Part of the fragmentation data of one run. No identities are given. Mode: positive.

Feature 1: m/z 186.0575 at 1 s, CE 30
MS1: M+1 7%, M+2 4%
#1 93.057=1
#2 106.065=6
#3 168.048=2
#4 186.058=100

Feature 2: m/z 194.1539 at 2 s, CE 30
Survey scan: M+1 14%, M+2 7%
#1 98.060=1
#2 135.044=7
#3 194.154=100

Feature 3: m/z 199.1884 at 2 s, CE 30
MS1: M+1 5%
#1 74.096=3
#2 80.948=1
#3 100.076=1
#4 199.189=100

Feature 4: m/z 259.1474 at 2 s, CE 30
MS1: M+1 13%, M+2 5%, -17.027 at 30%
#1 80.948=100
#2 95.009=14
#3 164.930=15
#4 202.869=14

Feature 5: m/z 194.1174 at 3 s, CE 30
#1 98.060=9
#2 135.044=36
#3 194.120=100

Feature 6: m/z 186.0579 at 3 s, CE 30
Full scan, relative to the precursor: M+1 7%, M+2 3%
#1 93.057=1
#2 106.065=6
#3 168.047=2
#4 186.058=100

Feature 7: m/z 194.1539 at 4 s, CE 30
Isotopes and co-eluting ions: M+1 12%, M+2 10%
#1 98.060=2
#2 135.044=7
#3 194.154=100

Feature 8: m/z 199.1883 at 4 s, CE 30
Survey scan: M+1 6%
#1 74.096=2
#2 80.948=1
#3 199.189=100

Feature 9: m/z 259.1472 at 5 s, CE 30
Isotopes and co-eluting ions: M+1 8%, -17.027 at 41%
#1 80.948=100
#2 82.273=13
#3 88.176=14
#4 101.352=15
#5 132.703=12
#6 164.931=19
#7 175.670=14
#8 183.271=16
#9 217.734=14
#10 218.466=20
#11 218.486=20

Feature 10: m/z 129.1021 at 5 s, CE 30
#1 111.091=26
#2 129.102=100

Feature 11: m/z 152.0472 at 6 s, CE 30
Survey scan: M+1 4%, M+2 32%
#1 107.960=1
#2 110.071=1
#3 152.047=100

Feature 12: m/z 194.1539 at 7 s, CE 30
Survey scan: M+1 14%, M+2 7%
#1 98.060=1
#2 135.044=7
#3 194.154=100

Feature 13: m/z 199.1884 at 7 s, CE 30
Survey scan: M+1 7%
#1 74.097=3
#2 80.948=1
#3 100.076=1
#4 199.189=100

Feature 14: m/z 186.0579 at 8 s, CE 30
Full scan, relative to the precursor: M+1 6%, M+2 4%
#1 93.057=1
#2 106.065=6
#3 168.047=2
#4 186.058=100

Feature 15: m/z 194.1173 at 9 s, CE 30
#1 98.060=9
#2 135.044=36
#3 194.120=100

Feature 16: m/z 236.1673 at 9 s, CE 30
#1 104.071=100
#2 115.094=3
#3 133.104=13
#4 141.001=4
#5 171.120=17
#6 178.819=3
#7 181.909=3
#8 219.022=7
#9 219.048=34
#10 236.168=39

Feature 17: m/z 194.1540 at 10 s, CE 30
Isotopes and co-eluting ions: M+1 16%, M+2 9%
#1 98.060=1
#2 135.044=7
#3 194.154=100

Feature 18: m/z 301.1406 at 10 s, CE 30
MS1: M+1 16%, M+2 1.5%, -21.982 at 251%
#1 217.951=2
#2 301.142=100

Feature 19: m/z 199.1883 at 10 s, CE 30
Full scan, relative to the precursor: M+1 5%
#1 74.096=2
#2 80.948=1
#3 100.076=1
#4 199.189=100

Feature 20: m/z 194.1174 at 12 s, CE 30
#1 84.044=4
#2 98.060=6
#3 135.044=33
#4 194.119=100

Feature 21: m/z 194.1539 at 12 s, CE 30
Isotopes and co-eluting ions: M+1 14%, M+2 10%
#1 98.060=1
#2 135.044=6
#3 194.154=100

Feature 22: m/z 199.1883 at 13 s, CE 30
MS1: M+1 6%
#1 74.096=2
#2 80.948=1
#3 100.075=1
#4 199.189=100

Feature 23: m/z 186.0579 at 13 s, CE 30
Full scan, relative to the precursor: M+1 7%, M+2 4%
#1 93.057=1
#2 106.065=6
#3 168.048=2
#4 186.058=100

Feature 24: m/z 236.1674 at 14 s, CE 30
#1 104.071=100
#2 133.104=8
#3 141.000=9
#4 143.088=5
#5 171.120=21
#6 219.047=53
#7 236.168=43

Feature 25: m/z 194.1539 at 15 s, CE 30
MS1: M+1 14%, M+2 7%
#1 84.044=1
#2 98.060=2
#3 135.044=7
#4 194.154=100

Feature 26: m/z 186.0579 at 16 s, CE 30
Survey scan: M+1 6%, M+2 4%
#1 93.057=1
#2 106.065=6
#3 168.047=2
#4 186.058=100

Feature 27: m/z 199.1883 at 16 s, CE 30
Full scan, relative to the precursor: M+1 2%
#1 74.096=3
#2 80.948=1
#3 82.945=1
#4 100.076=1
#5 199.189=100

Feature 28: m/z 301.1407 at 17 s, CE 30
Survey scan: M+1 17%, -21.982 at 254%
#1 218.159=1
#2 301.142=100

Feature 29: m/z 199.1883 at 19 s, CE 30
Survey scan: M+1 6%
#1 74.097=2
#2 80.948=1
#3 100.076=1
#4 199.189=100

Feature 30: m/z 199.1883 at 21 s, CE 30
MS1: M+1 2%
#1 74.096=2
#2 80.948=1
#3 100.076=1
#4 199.189=100

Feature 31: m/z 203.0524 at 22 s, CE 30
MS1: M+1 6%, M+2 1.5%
#1 72.011=1
#2 203.053=100

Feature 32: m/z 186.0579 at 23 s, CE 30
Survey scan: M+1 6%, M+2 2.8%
#1 93.057=1
#2 106.065=6
#3 168.048=2
#4 186.058=100

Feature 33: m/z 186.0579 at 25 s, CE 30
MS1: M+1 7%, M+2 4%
#1 93.057=1
#2 106.065=6
#3 168.047=2
#4 186.058=100

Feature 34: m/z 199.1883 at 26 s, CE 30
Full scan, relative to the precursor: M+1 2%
#1 74.096=3
#2 100.076=1
#3 141.107=2
#4 181.138=3
#5 199.189=100

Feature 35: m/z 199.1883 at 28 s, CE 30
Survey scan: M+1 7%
#1 74.096=2
#2 100.076=1
#3 199.189=100

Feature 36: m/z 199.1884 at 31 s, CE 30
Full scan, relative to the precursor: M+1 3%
#1 74.096=2
#2 100.076=1
#3 199.189=100

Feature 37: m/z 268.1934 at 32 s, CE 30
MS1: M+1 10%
#1 183.092=2
#2 184.095=4
#3 211.123=100
#4 253.170=15
#5 268.193=75

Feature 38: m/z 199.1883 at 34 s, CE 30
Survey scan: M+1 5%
#1 74.096=2
#2 100.075=1
#3 199.189=100

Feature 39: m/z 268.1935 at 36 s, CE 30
#1 183.092=4
#2 184.095=5
#3 211.123=100
#4 253.170=15
#5 268.193=88

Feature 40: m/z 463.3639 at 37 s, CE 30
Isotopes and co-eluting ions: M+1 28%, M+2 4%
#1 88.112=100
#2 376.259=2
#3 463.364=3

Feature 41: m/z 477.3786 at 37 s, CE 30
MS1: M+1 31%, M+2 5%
#1 102.128=100
#2 376.259=2
#3 477.381=1

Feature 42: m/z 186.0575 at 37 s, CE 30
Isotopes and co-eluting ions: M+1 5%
#1 93.057=1
#2 106.065=6
#3 168.048=2
#4 186.058=100

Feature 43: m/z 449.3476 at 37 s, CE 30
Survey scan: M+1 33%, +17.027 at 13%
#1 74.096=100
#2 376.259=23
#3 449.348=9

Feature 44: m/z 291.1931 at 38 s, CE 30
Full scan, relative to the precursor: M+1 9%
#1 213.117=100
#2 274.217=53
#3 291.191=32

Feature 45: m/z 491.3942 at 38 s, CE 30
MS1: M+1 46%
#1 74.096=3
#2 116.143=100

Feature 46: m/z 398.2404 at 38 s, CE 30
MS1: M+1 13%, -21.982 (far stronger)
#1 381.273=1
#2 398.241=100

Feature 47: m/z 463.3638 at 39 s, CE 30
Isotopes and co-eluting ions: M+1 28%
#1 88.112=100
#2 376.259=1
#3 463.364=2

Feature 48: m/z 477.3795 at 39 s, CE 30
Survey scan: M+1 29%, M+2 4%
#1 102.128=100

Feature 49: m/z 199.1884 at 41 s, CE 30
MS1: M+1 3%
#1 74.097=2
#2 100.076=1
#3 199.189=100

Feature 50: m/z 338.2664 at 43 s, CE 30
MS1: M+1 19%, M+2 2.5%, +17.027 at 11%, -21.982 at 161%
#1 338.266=100
#2 338.361=1

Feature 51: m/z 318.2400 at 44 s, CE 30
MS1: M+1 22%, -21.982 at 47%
#1 300.229=1
#2 318.240=100

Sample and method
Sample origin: Homo sapiens
MS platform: Thermo Q Exactive HF hybrid Orbitrap
Study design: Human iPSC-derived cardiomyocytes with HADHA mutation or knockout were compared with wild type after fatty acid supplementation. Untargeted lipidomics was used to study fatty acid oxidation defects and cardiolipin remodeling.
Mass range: lowmz
Material: iPSC-derived cardiomyocytes
Treatment: fatty acid supplementation
Method: reversed phase C18, positive mode
Genotype: HADHA knockout
Time: 6 days
Project: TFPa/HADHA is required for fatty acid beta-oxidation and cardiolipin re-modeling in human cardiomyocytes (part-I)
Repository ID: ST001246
